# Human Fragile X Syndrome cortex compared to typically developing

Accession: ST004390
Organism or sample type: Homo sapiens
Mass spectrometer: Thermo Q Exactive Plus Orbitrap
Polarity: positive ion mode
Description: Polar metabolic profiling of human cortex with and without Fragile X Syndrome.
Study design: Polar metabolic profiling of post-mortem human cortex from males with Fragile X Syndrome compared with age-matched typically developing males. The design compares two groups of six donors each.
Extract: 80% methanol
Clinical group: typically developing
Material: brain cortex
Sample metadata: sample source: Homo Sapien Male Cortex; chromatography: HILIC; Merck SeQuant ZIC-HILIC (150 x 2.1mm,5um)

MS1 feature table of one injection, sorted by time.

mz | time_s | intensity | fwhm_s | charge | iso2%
76.076 | 790 | 5.9e4 | 9 | - | -
988.759 | 792 | 4.3e5 | 9 | - | -
144.982 | 792 | 4.3e5 | 13 | - | -
219.083 | 792 | 3.6e5 | 27 | - | -
131.129 | 792 | 8.8e4 | 19 | - | -
393.194 | 792 | 8.2e4 | 9 | - | -
235.056 | 792 | 8.2e4 | 19 | - | -
349.230 | 793 | 5.0e5 | 16 | 1 | -
371.212 | 793 | 3.5e5 | 16 | - | -
157.108 | 793 | 2.8e5 | 28 | - | -
292.198 | 793 | 2.0e5 | 23 | - | -
933.664 | 795 | 4.4e5 | 9 | - | -
184.073 | 795 | 8.5e4 | 70 | - | -
884.998 | 795 | 7.2e4 | 7 | - | -
172.170 | 795 | 6.6e4 | 13 | - | -
175.112 | 796 | 7.4e5 | 26 | - | -
714.808 | 796 | 3.2e5 | 9 | - | -
201.098 | 796 | 2.4e5 | 26 | - | -
213.075 | 796 | 1.7e5 | 23 | - | -
175.129 | 798 | 3.2e5 | 28 | - | -
179.090 | 798 | 2.0e5 | 26 | - | -
884.680 | 798 | 1.9e5 | 17 | - | -
933.496 | 798 | 1.6e5 | 16 | - | -
119.086 | 799 | 7.4e5 | 325 | - | -
99.074 | 799 | 1.8e5 | 19 | - | -
304.161 | 799 | 9.4e4 | 22 | - | -
130.590 | 800 | 3.2e5 | 30 | - | -
840.498 | 800 | 1.2e5 | 12 | - | -
714.892 | 800 | 7.7e4 | 7 | - | -
243.145 | 802 | 1.3e5 | 29 | - | -
282.153 | 802 | 1.1e5 | 22 | - | -
242.161 | 802 | 1.0e5 | 26 | - | -
175.135 | 802 | 1.0e5 | 26 | - | -
155.093 | 802 | 9.6e4 | 22 | - | -
122.578 | 803 | 3.1e5 | 28 | - | -
884.735 | 803 | 1.8e5 | 29 | - | -
185.111 | 805 | 8.0e5 | 7 | - | -
112.087 | 805 | 2.3e5 | 35 | - | -
183.186 | 805 | 1.9e5 | 6 | - | -
779.701 | 806 | 1.3e5 | 10 | - | -
